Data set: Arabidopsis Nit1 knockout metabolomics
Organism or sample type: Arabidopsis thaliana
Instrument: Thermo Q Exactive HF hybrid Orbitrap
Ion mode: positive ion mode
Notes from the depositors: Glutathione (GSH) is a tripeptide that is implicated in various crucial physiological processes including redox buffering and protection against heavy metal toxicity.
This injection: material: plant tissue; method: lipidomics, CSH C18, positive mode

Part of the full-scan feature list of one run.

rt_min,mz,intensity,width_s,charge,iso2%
9.55,130.1615,4.6e5,3,-,-
9.56,1068.3509,2.2e6,3,-,-
9.56,279.1528,7.6e5,3,-,-
9.59,1016.8452,3.3e6,5,1,37
9.59,214.0804,2.1e6,23,-,-
9.59,1021.8001,2.0e6,5,1,25
9.59,780.6661,5.5e5,4,-,-
9.61,681.5595,6.3e5,6,1,-
9.61,477.4464,6.1e5,4,1,-
9.61,844.7404,4.2e5,8,-,-
9.62,676.6040,4.3e5,7,1,-
9.64,133.5902,1.2e6,4,3,-
9.64,133.7014,9.1e5,4,3,-
9.64,133.8123,6.8e5,4,-,-
9.64,812.6392,5.2e5,4,1,14
9.64,896.6760,5.0e5,3,1,-
9.66,795.6119,4.6e5,4,-,-
9.66,658.6144,5.2e5,4,1,-
9.70,772.6975,1.4e6,5,1,17
9.70,891.6856,6.0e5,4,1,-
9.73,994.8601,2.3e6,4,1,29
9.73,999.8158,1.5e6,3,1,24
9.73,191.0706,1.0e6,5,-,-
9.73,917.7011,1.0e6,4,1,-
9.73,726.6983,7.2e5,3,1,-
9.73,966.8519,6.5e5,4,1,-
9.73,1008.8767,5.7e5,4,1,-
9.73,704.6357,4.7e5,3,1,-
9.73,611.5565,4.5e5,4,1,-
9.74,731.6537,7.3e5,3,1,-
9.74,964.8492,4.7e5,4,1,-
9.75,160.0230,6.8e5,29,-,-
9.77,214.1021,1.5e6,31,-,-
9.77,214.1057,6.1e5,48,-,-
9.79,130.1614,5.2e5,19,-,-
9.81,708.6667,1.3e6,5,1,19
9.81,682.6511,3.1e6,8,1,13
9.81,949.7993,5.8e5,4,1,-
9.81,943.7160,5.0e5,4,1,45
9.84,858.7557,1.5e6,4,1,-
9.84,817.7597,1.5e6,4,1,-
9.84,966.8282,8.5e5,4,1,25
9.84,970.8451,7.4e5,4,1,23
9.84,834.7866,7.0e5,4,-,-
9.84,673.5933,6.4e5,6,-,-
9.84,944.8296,4.4e5,3,1,-
9.84,1022.8910,4.4e5,5,1,-
9.86,857.7524,1.8e6,4,-,-
9.86,679.6190,1.1e6,10,-,-
9.86,687.6069,8.7e5,8,1,-
9.86,835.7895,4.5e5,4,-,-
9.86,993.8811,4.5e5,12,-,-
9.89,545.5091,1.2e6,4,1,-
9.89,697.5817,9.1e5,4,1,-
9.89,817.6852,7.1e5,4,1,24
9.89,160.0759,6.4e5,4,-,-
9.89,992.8778,5.7e5,10,-,-
9.89,997.8356,4.7e5,5,1,-
9.90,812.7294,2.3e6,5,1,22
9.92,424.7941,5.0e5,5,2,-
9.92,1142.3695,2.6e6,3,1,-
9.92,711.5976,2.1e6,5,1,-
9.92,297.2583,8.5e5,4,-,-
9.92,664.6039,7.2e5,3,1,-
9.92,369.3522,6.1e5,3,1,-
9.92,149.0199,6.0e5,3,-,-
9.92,217.1951,4.9e5,4,-,-
9.92,257.2267,4.5e5,3,1,-
9.93,191.1796,7.5e5,4,-,-
9.93,725.5640,6.0e5,5,-,-
9.95,411.3902,1.4e6,4,1,-
9.95,203.1797,1.1e6,4,1,-
9.95,205.1955,4.4e5,4,-,-
9.99,226.9516,8.4e5,61,-,-
9.99,477.4464,6.5e5,6,1,-
9.99,672.6301,6.3e5,5,1,-
9.99,779.6686,4.7e5,4,1,-
10.02,545.5091,2.6e6,3,1,10
10.02,323.1970,4.7e5,7,-,-
10.03,413.2668,2.4e6,7,1,3
10.03,817.6847,7.8e5,3,1,-
10.03,247.1669,6.4e5,142,-,-
10.04,209.0811,1.7e6,3,1,-
10.04,191.0706,1.2e6,3,1,-
10.04,893.7001,4.4e5,4,1,33
10.07,879.7333,1.1e6,4,1,-
10.07,839.6691,7.5e5,4,1,20
10.07,851.7112,5.8e5,6,-,-
10.07,141.0006,4.5e6,72,-,-
10.07,846.7559,1.4e6,5,1,24
10.08,710.6821,5.0e5,4,1,-
10.08,381.3524,4.4e5,5,1,-
10.09,709.5906,3.5e6,4,1,18
10.09,774.7133,2.1e6,4,1,17
10.09,687.6086,7.3e5,3,-,-
10.09,1010.8914,6.7e5,6,1,24
10.09,968.8653,6.4e5,6,1,-
10.11,683.5750,4.2e6,4,1,14
10.11,1014.8289,3.9e6,4,1,35
10.11,1019.7838,1.3e6,4,1,-
10.11,747.6086,8.0e5,4,-,-
10.11,299.2738,7.5e5,4,-,-
10.11,690.6196,5.6e5,4,1,-
10.11,130.1614,5.0e5,16,-,-
10.11,395.3678,4.8e5,4,-,-
10.11,670.6506,4.6e5,4,1,-
10.11,219.2111,4.4e5,3,-,-
10.14,203.1796,8.4e5,4,-,-
10.14,748.6112,6.0e5,3,-,-
10.14,931.7646,2.8e6,4,-,-
10.14,1022.8912,2.0e6,5,1,23
10.14,994.8848,1.7e6,3,1,21
10.14,1027.8459,9.1e5,5,1,39
10.14,1021.7903,5.0e5,5,1,-
10.14,946.7353,4.9e5,4,-,-
10.14,231.1964,4.6e5,3,-,-
10.16,160.0759,1.1e6,4,1,-
10.16,945.7319,9.1e5,4,-,-
10.16,932.7681,6.8e5,4,-,-
10.17,681.6344,1.3e6,4,1,17
10.20,686.6459,2.1e6,4,1,11
10.21,754.7296,2.6e6,4,1,14
10.21,999.8549,4.9e5,5,1,-
10.22,760.6883,9.6e5,4,1,-
10.23,425.8020,6.1e5,5,2,-
10.24,950.8186,3.3e6,4,1,22
10.24,413.2668,2.6e6,6,1,3
10.24,759.6849,2.0e6,4,-,-
10.24,955.7741,1.3e6,4,1,27
10.24,756.7415,5.7e5,2,-,-
10.24,719.6922,5.2e5,3,-,-
10.24,796.7398,5.2e5,2,-,-
10.24,795.7359,4.3e5,3,-,-
10.24,749.6244,6.6e5,4,1,11
10.25,999.8093,1.0e6,4,1,32
10.25,814.7453,5.7e5,4,1,14
10.27,994.8555,2.0e6,5,1,27
10.29,736.6982,7.0e5,4,1,-
10.31,845.7161,1.9e6,4,1,19
10.31,173.1556,1.3e6,5,-,-
10.31,713.5643,1.2e6,5,1,20
10.31,675.6092,8.4e5,7,-,-
10.31,173.1604,8.0e5,5,-,-
10.31,1005.8046,7.9e5,4,-,-
10.31,173.4064,7.1e5,5,-,-
10.31,243.2111,6.6e5,4,-,-
10.31,175.1484,6.5e5,4,-,-
10.31,161.1327,5.4e5,4,-,-
10.31,1071.9851,5.3e5,4,1,43
10.31,173.4112,4.2e5,5,-,-
10.32,1000.8506,3.4e6,4,1,32
10.32,711.6842,4.6e5,5,-,-
10.32,279.1528,7.8e5,3,-,-
10.34,131.1630,1.9e6,2,-,-
10.34,1006.8077,5.2e5,4,1,-
10.34,808.5503,1.1e6,2,1,-
10.34,299.2738,9.8e5,5,-,-
10.34,297.2582,8.9e5,3,1,-
10.34,710.6818,8.2e5,5,-,-
10.34,285.2581,7.7e5,5,-,-
10.34,147.1171,6.8e5,2,-,-
10.34,257.2267,6.1e5,5,-,-
10.34,492.4053,5.8e5,10,-,-
10.34,404.7783,5.6e5,4,2,-
10.34,944.8286,5.6e5,2,1,-
10.34,750.7125,4.4e5,3,-,-
10.35,209.0811,1.9e6,2,1,-
10.35,191.0706,1.5e6,2,-,-
10.35,203.1797,1.5e6,3,-,-
10.35,191.1796,1.0e6,3,-,-
10.35,369.3523,9.5e5,3,1,-
10.35,479.3935,8.6e5,11,1,-
10.35,393.2916,6.7e5,6,-,-
10.35,327.3050,6.1e5,5,-,-
10.35,217.1952,6.0e5,4,-,-
10.35,666.6192,5.7e5,4,-,-
10.35,271.2424,5.2e5,4,-,-
10.35,205.1955,5.0e5,3,-,-
10.35,135.1170,4.4e5,5,-,-
10.35,667.6227,4.3e5,3,-,-
10.39,163.1331,1.8e6,70,-,-
10.39,214.1020,1.5e6,22,-,-
10.42,848.7720,3.9e6,3,1,19
10.42,879.7428,3.9e6,3,1,21
10.42,413.2668,1.7e6,8,1,-
10.42,477.4463,1.5e6,4,1,-
10.42,853.7271,1.5e6,3,1,23
10.42,750.7135,1.2e6,4,1,17
10.42,755.6691,7.4e5,3,1,-
10.42,836.7289,5.1e5,4,-,-
10.44,279.1527,8.6e5,7,1,-
10.45,129.1024,5.2e5,53,-,-
10.47,992.8822,1.4e6,5,1,33
10.47,149.0202,7.0e5,6,-,-
10.47,712.6978,4.5e5,4,1,-
10.48,905.7583,4.2e6,8,1,20
10.49,996.8977,1.1e6,5,1,31
10.49,947.7472,8.7e5,5,1,22
10.49,776.7282,6.0e5,4,1,-
10.49,970.8889,4.9e5,10,1,18
10.49,231.7004,4.7e5,4,-,-
10.51,706.6509,3.0e6,4,1,18
10.52,413.8017,4.7e5,2,2,-
10.53,711.6066,1.4e6,5,1,16
10.53,685.5906,2.4e6,4,1,15
10.53,694.6512,1.7e6,4,1,18
10.53,699.6065,7.6e5,4,1,-
10.53,692.6355,6.9e5,3,1,-
10.53,203.1797,6.4e5,4,-,-
10.53,299.2738,5.9e5,4,1,-
10.53,395.3679,4.4e5,4,1,-
10.57,957.7896,2.9e6,4,1,24
10.59,880.7919,2.4e6,4,1,23
10.60,698.6829,4.2e5,4,1,-
10.61,413.2668,1.8e6,9,1,-
10.61,790.7449,1.2e6,4,1,17
10.61,795.6996,5.0e5,4,1,-
10.61,886.7502,4.6e5,3,1,-
10.62,317.1153,4.5e5,7,-,-
10.64,816.7608,1.3e6,4,1,18
10.64,279.1776,4.4e5,93,-,-
10.65,782.7611,1.4e6,4,1,15
10.65,787.7161,1.0e6,3,1,18
10.65,324.2173,7.7e5,10,1,-
10.65,410.7786,7.7e5,5,2,-
10.65,392.7784,5.7e5,4,2,-
10.65,749.6243,6.4e5,4,1,25
10.66,847.7317,2.1e6,4,1,23
10.66,1027.8463,1.3e6,3,1,26
10.66,784.5498,7.1e5,6,-,-
10.68,1022.8913,2.6e6,4,1,24
10.69,395.3677,5.4e5,8,-,-
10.71,141.0006,4.3e6,19,1,-
10.71,131.1626,2.7e6,10,-,-
10.71,299.2738,6.2e5,4,-,-
10.71,677.6243,4.7e5,4,1,-
10.72,715.5802,8.8e5,5,1,-
10.72,1073.9994,7.6e5,3,1,38
10.72,562.5359,7.5e5,5,1,-
10.72,173.6595,7.1e5,3,-,-
10.72,175.1486,5.5e5,3,-,-
10.72,147.1171,4.8e5,4,-,-
10.72,173.6643,4.4e5,3,-,-
10.73,795.7006,8.2e5,3,1,-
10.73,285.2581,7.5e5,3,1,-
10.73,327.3051,4.9e5,7,-,-
10.73,243.2111,4.4e5,5,-,-
10.73,868.7911,4.4e5,2,1,-
10.74,778.7449,9.8e5,3,1,21
10.75,747.6812,4.7e5,7,1,-
10.76,992.8441,3.7e6,5,1,26
10.76,150.0269,3.4e6,15,-,-
10.76,880.7918,3.2e6,3,1,23
10.76,885.7479,5.5e5,4,1,-
10.76,997.8001,1.3e6,6,1,28
10.76,747.6090,1.1e6,7,1,-
10.76,850.7872,9.1e5,4,1,-
10.79,877.8064,2.0e6,6,-,-
10.79,856.7912,9.2e5,4,1,26
10.81,876.8030,3.4e6,6,-,-
10.81,881.7567,1.1e6,5,1,-
10.81,409.3834,8.3e5,5,1,-
10.82,878.8095,6.3e5,7,-,-
10.83,830.7762,1.4e6,4,1,24
10.84,214.1056,7.9e5,22,-,-
10.85,949.7633,4.9e5,5,1,37
10.85,214.1020,1.3e6,11,-,-
10.86,424.7941,1.3e6,4,2,-
10.86,848.5818,4.6e5,4,1,20
10.89,411.7862,7.5e5,6,-,-
10.89,975.7789,5.6e5,3,1,28
10.89,1024.9290,4.6e5,4,1,21
10.93,978.8650,3.1e6,3,1,49
10.93,696.6674,4.3e5,3,1,-
10.94,983.8207,7.5e5,4,1,69
10.94,939.9123,4.4e5,5,1,-
10.95,214.0741,6.6e5,8,-,-
10.96,874.7895,4.5e6,5,1,19
10.97,913.7788,2.8e6,4,1,21
10.97,613.5716,1.5e6,4,1,12
10.97,868.8282,7.3e5,4,-,-
10.97,423.3992,5.2e5,3,1,-
10.97,403.7708,4.3e5,6,-,-
10.97,630.5991,4.3e5,4,-,-
10.97,890.7635,4.3e5,4,1,-
10.99,830.7766,1.2e6,3,1,21
10.99,806.5347,6.0e5,6,1,27
10.99,1060.9445,5.0e5,4,1,57
11.00,871.8068,4.8e5,6,1,-
11.04,823.7318,4.6e6,4,1,18
11.04,844.7919,1.0e6,6,1,41
11.04,849.7473,4.6e5,5,1,-
11.04,216.9231,7.7e5,48,-,-
11.04,562.5356,7.3e5,5,1,-
11.04,810.7920,5.4e5,4,1,14
11.04,395.3679,5.3e5,4,-,-
11.04,463.4304,5.1e5,4,1,-
11.04,327.3051,4.9e5,4,1,-
11.04,815.7477,4.4e5,4,1,-
11.04,839.7049,4.3e5,3,1,-
11.05,130.1614,5.7e5,30,-,-
11.08,780.7606,9.0e5,4,1,21
11.09,214.1090,4.4e5,12,-,-
11.10,425.8020,1.6e6,5,2,-
11.11,913.7789,1.4e6,4,1,23
11.11,226.9517,8.5e5,55,-,-
11.11,613.5719,5.9e5,4,1,-
11.11,850.5971,5.2e5,5,1,-
11.11,323.1971,5.0e5,26,-,-
11.13,397.3835,1.8e6,3,1,-
11.13,547.5158,7.4e5,5,-,-
11.15,327.3051,5.0e5,4,-,-
11.15,1025.8314,1.9e6,9,1,31
11.15,953.8110,1.6e6,5,1,23
11.15,214.1021,1.4e6,15,-,-
11.15,681.6346,1.1e6,4,1,-
11.15,562.5359,5.7e5,5,-,-
11.16,907.8444,4.7e5,4,-,-
11.17,214.0708,4.8e5,5,-,-
11.18,878.8186,1.3e6,4,1,23
11.19,909.7884,2.4e6,6,1,19
11.19,808.5501,2.2e6,4,-,-
11.19,209.0811,2.1e6,5,-,-
11.19,747.6090,1.8e6,7,1,16
11.19,1000.8491,1.7e6,3,1,33
11.19,191.0706,1.7e6,5,-,-
11.19,404.7784,1.4e6,5,2,-
11.19,1000.9285,1.1e6,3,1,25
11.19,1026.9426,9.4e5,3,1,25
11.19,977.7944,9.3e5,3,1,26
11.19,167.0341,8.1e5,5,-,-
11.19,492.4053,6.2e5,30,1,-
11.19,279.1415,6.0e5,139,-,-
11.19,951.7797,5.8e5,3,1,-
11.19,279.1456,5.5e5,65,-,-
11.19,768.7603,5.2e5,2,-,-
11.19,239.2120,4.3e5,3,-,-
11.21,809.5535,1.0e6,5,1,-
11.23,279.1527,9.9e5,4,1,-
11.24,982.8811,2.6e6,5,1,30
11.24,858.8078,2.2e6,4,1,26
11.24,884.8231,1.0e6,4,1,28
11.24,987.8365,8.4e5,4,1,33
11.24,863.7639,5.6e5,2,1,-
11.25,214.1020,1.2e6,7,-,-
11.28,915.7942,3.6e6,4,1,-
11.28,727.6379,1.3e6,4,1,13
11.28,613.5717,1.9e6,4,1,18
11.28,630.5987,6.5e5,5,1,-
11.30,150.0269,4.0e6,3,1,-
11.30,722.6824,2.6e6,4,1,-
11.30,1006.8963,1.7e6,4,1,36
11.30,917.8008,9.0e5,5,-,-
11.30,424.7942,5.5e5,4,-,-
11.32,846.8077,3.3e6,4,1,21
11.32,411.7865,5.3e5,4,2,-
11.33,851.7631,5.8e5,3,1,-
11.33,413.8019,8.7e5,5,2,-
11.33,214.0742,6.3e5,16,-,-
11.34,144.1749,7.5e5,137,-,-
11.35,413.2668,2.8e6,11,1,-
11.35,317.1153,5.5e5,17,-,-
11.37,131.1626,2.7e6,50,-,-
11.37,925.8554,4.9e5,6,-,-
11.38,903.7944,2.1e6,4,1,25
11.38,858.8079,1.3e6,4,1,21
11.41,924.8544,4.4e5,7,-,-
11.41,915.7946,2.5e6,3,1,26
11.41,613.5720,9.7e5,4,1,-
11.41,214.1480,4.5e5,5,-,-
11.43,545.5092,2.9e6,4,1,-
11.43,784.5502,2.4e6,5,1,13
11.43,392.7786,1.6e6,5,2,-
11.43,847.8114,1.5e6,4,-,-
11.43,851.7631,1.0e6,3,1,21
11.43,872.8235,6.0e5,6,-,-
11.43,352.2489,5.2e5,80,-,-
11.46,846.8078,2.3e6,4,-,-
11.46,950.8725,9.8e5,4,1,31
11.46,848.8150,4.9e5,3,-,-
11.46,873.8264,4.4e5,6,-,-
11.46,279.1528,1.0e6,7,1,-
11.47,997.8152,1.1e6,4,-,-
11.47,1004.9060,7.9e5,5,1,-
11.49,698.6614,2.0e6,4,1,17
11.49,425.8020,9.8e5,6,2,-
11.49,244.2169,9.5e5,4,2,-
11.49,998.8185,8.9e5,4,-,-
11.49,244.4677,6.8e5,4,-,-
11.49,244.2250,5.6e5,4,2,-
11.49,244.4757,4.4e5,4,-,-
11.49,1039.8002,4.4e5,3,1,-
11.50,1003.8970,8.1e5,5,-,-
11.51,380.2799,7.9e5,108,-,-
11.51,214.1021,1.5e6,20,-,-
11.53,932.8656,4.2e6,6,1,25
11.53,984.8975,2.1e6,4,1,29
11.53,963.8369,1.8e6,7,1,26
11.53,130.1614,5.5e5,25,-,-
11.54,906.8499,1.1e6,4,1,16
